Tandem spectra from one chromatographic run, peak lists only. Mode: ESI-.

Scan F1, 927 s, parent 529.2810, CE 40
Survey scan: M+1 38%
       m/z  intensity
---------------------
  529.2837         66
  302.2839         73
  142.9256         21
  116.9285        100
  115.9213         23
   60.0594         17

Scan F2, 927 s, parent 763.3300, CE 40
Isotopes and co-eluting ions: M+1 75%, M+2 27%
       m/z  intensity
---------------------
  728.6951         20
  519.1027         36
  501.0911         46
  274.8824        100
  108.8840         15
  101.1325         19

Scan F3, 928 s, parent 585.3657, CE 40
       m/z  intensity
---------------------
  200.8596        100
  155.1594         14
  136.8316         14
  132.8760         14
  120.0708         14
  119.0582         14
   99.9261         61
   96.9601         33

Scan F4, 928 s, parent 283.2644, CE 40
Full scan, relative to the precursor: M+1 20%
       m/z  intensity
---------------------
  283.3397          1
  283.2649        100
  283.1690          1

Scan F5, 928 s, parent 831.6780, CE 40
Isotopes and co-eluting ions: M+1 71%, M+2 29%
       m/z  intensity
---------------------
  616.4810          1
  547.4016          5
  303.1815          1
  302.2818          2
  283.2651        100

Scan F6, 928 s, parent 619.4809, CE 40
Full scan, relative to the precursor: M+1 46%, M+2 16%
       m/z  intensity
---------------------
  583.9125          4
  302.2976         13
  283.2651        100
  106.9532          3

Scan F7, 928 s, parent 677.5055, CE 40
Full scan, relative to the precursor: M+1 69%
       m/z  intensity
---------------------
  529.0203          4
  359.2694          4
  283.2957          3
  283.2655        100
  275.0856          4
  149.1156          4
  134.1550          3
  113.8419          4

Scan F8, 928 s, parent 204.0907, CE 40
       m/z  intensity
---------------------
  160.9363         47
  159.9400         17
  142.9253        100
  141.9292         26
  116.9288         53
  111.8434          6
  102.0570          8
   80.9425          6
   52.9847          5

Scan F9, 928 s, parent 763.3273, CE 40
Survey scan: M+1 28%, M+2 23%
       m/z  intensity
---------------------
  519.1035         36
  501.0943         42
  302.3128         30
  302.2732         28
  274.8826        100
  223.7702         16
   56.9264         13

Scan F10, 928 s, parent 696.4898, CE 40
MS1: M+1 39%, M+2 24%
       m/z  intensity
---------------------
  654.8721         92
  445.1586         95
  358.2601         93
  252.7316         97
  115.9216        100

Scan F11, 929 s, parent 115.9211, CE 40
       m/z  intensity
---------------------
  115.9210        100
  100.9263          1
   99.9261         39

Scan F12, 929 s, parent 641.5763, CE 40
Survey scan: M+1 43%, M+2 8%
       m/z  intensity
---------------------
  581.2157         16
  446.3284          9
  397.1745         96
  396.1763         33
  395.1753         31
  365.1458         31
  364.1519         14
  302.2905         18
  283.2660        100
  254.9498         10

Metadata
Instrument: Thermo Q Exactive HF hybrid Orbitrap
Run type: pooled QC
Sample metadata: material: Brain cortex; chromatography: Reversed phase; Thermo Hypersil GOLD aQ (100 x 2.1mm,1.9um)
Study: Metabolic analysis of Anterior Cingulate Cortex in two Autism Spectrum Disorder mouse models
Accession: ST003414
